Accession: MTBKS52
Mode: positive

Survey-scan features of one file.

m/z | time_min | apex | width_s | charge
559.517 | 15.77 | 2.0e1 | 5 | -
596.610 | 15.78 | 3.7e1 | 4 | -
621.639 | 15.78 | 2.6e1 | 4 | -
563.545 | 15.78 | 2.3e1 | 5 | -
715.219 | 15.78 | 1.9e1 | 2 | -
144.987 | 15.79 | 5.6e1 | 6 | -
604.585 | 15.79 | 5.4e1 | 8 | -
576.562 | 15.79 | 5.3e1 | 14 | 1
620.611 | 15.79 | 4.1e1 | 5 | -
650.659 | 15.79 | 4.0e1 | 4 | -
541.568 | 15.79 | 2.1e1 | 5 | -
640.689 | 15.79 | 1.6e1 | 5 | -
544.495 | 15.79 | 1.4e1 | 4 | -
791.236 | 15.79 | 7.1e0 | 4 | -
569.593 | 15.80 | 3.1e1 | 5 | -
534.518 | 15.80 | 3.1e1 | 6 | -
644.614 | 15.80 | 2.6e1 | 4 | -
498.517 | 15.80 | 2.5e1 | 9 | -
140.998 | 15.80 | 4.4e1 | 8 | -
588.564 | 15.80 | 4.1e1 | 17 | -
526.537 | 15.80 | 3.7e1 | 4 | -
553.561 | 15.80 | 3.2e1 | 7 | -
182.193 | 15.80 | 2.4e1 | 4 | -
531.457 | 15.80 | 2.3e1 | 2 | -
706.723 | 15.80 | 2.1e1 | 3 | -
679.693 | 15.80 | 1.3e1 | 5 | -
102.077 | 15.80 | 1.3e1 | 4 | -
606.607 | 15.81 | 5.7e1 | 15 | -
512.532 | 15.81 | 3.7e1 | 4 | -
103.960 | 15.81 | 2.1e1 | 13 | -
511.522 | 15.81 | 1.4e1 | 4 | -
716.703 | 15.81 | 1.4e1 | 6 | -
478.430 | 15.81 | 9.8e0 | 2 | -
582.607 | 15.82 | 5.4e1 | 14 | -
594.611 | 15.82 | 4.8e1 | 4 | -
141.993 | 15.82 | 3.7e1 | 5 | -
567.570 | 15.82 | 3.3e1 | 6 | -
623.637 | 15.82 | 2.8e1 | 16 | -
525.527 | 15.82 | 2.6e1 | 6 | -
611.640 | 15.82 | 2.0e1 | 5 | -
648.639 | 15.83 | 4.4e1 | 5 | -
660.662 | 15.83 | 3.6e1 | 7 | -
927.254 | 15.83 | 2.4e1 | 17 | -
586.545 | 15.83 | 2.1e1 | 12 | -
136.033 | 15.83 | 1.3e1 | 4 | -
170.105 | 15.83 | 8.1e0 | 6 | -
548.525 | 15.84 | 5.3e1 | 11 | -
602.572 | 15.84 | 3.9e1 | 6 | -
609.608 | 15.84 | 2.9e1 | 4 | -
577.574 | 15.84 | 2.2e1 | 4 | -
639.167 | 15.84 | 7.1e0 | 5 | -
243.894 | 15.85 | 5.2e1 | 12 | -
634.646 | 15.85 | 4.6e1 | 8 | -
522.511 | 15.85 | 4.1e1 | 6 | -
621.619 | 15.85 | 3.3e1 | 6 | -
605.583 | 15.85 | 3.3e1 | 10 | -
628.596 | 15.86 | 3.2e1 | 5 | -
551.548 | 15.86 | 2.6e1 | 4 | -
138.984 | 15.86 | 1.9e1 | 3 | -
732.748 | 15.86 | 1.4e1 | 4 | -
715.681 | 15.86 | 1.3e1 | 5 | -
562.544 | 15.86 | 4.7e1 | 10 | -
618.611 | 15.86 | 4.6e1 | 8 | -
591.566 | 15.86 | 3.0e1 | 7 | -
537.543 | 15.86 | 2.7e1 | 7 | -
497.490 | 15.86 | 2.2e1 | 3 | -
494.479 | 15.86 | 2.2e1 | 10 | -
620.625 | 15.87 | 4.5e1 | 4 | -
141.003 | 15.87 | 3.5e1 | 6 | -
638.662 | 15.87 | 3.5e1 | 7 | -
556.584 | 15.87 | 2.3e1 | 3 | -
283.267 | 15.87 | 8.8e0 | 5 | -
550.546 | 15.88 | 5.7e1 | 10 | -
662.670 | 15.88 | 4.3e1 | 9 | -
110.023 | 15.88 | 1.9e1 | 9 | -
136.027 | 15.88 | 1.8e1 | 14 | -
684.649 | 15.88 | 1.7e1 | 6 | -
715.194 | 15.88 | 1.6e1 | 5 | -
605.598 | 15.89 | 3.7e1 | 8 | -
380.217 | 15.89 | 3.2e1 | 4 | -
186.992 | 15.89 | 2.9e1 | 4 | -
732.733 | 15.89 | 2.5e1 | 5 | -
647.636 | 15.89 | 2.4e1 | 5 | -
584.603 | 15.89 | 2.3e1 | 5 | -
527.558 | 15.89 | 1.9e1 | 3 | -
528.556 | 15.89 | 1.9e1 | 4 | -
559.497 | 15.89 | 1.5e1 | 5 | -
105.964 | 15.89 | 1.1e1 | 4 | -
616.597 | 15.90 | 4.3e1 | 7 | -
665.689 | 15.90 | 1.9e1 | 4 | -
585.520 | 15.90 | 1.2e1 | 3 | -
524.526 | 15.91 | 4.4e1 | 13 | -
577.557 | 15.91 | 3.2e1 | 9 | -
673.639 | 15.91 | 1.8e1 | 7 | -
687.680 | 15.91 | 1.5e1 | 5 | -
622.638 | 15.91 | 4.9e1 | 13 | -
546.499 | 15.91 | 2.6e1 | 9 | -
704.725 | 15.91 | 2.0e1 | 4 | -
589.566 | 15.91 | 2.0e1 | 4 | -
101.012 | 15.91 | 1.4e1 | 12 | -
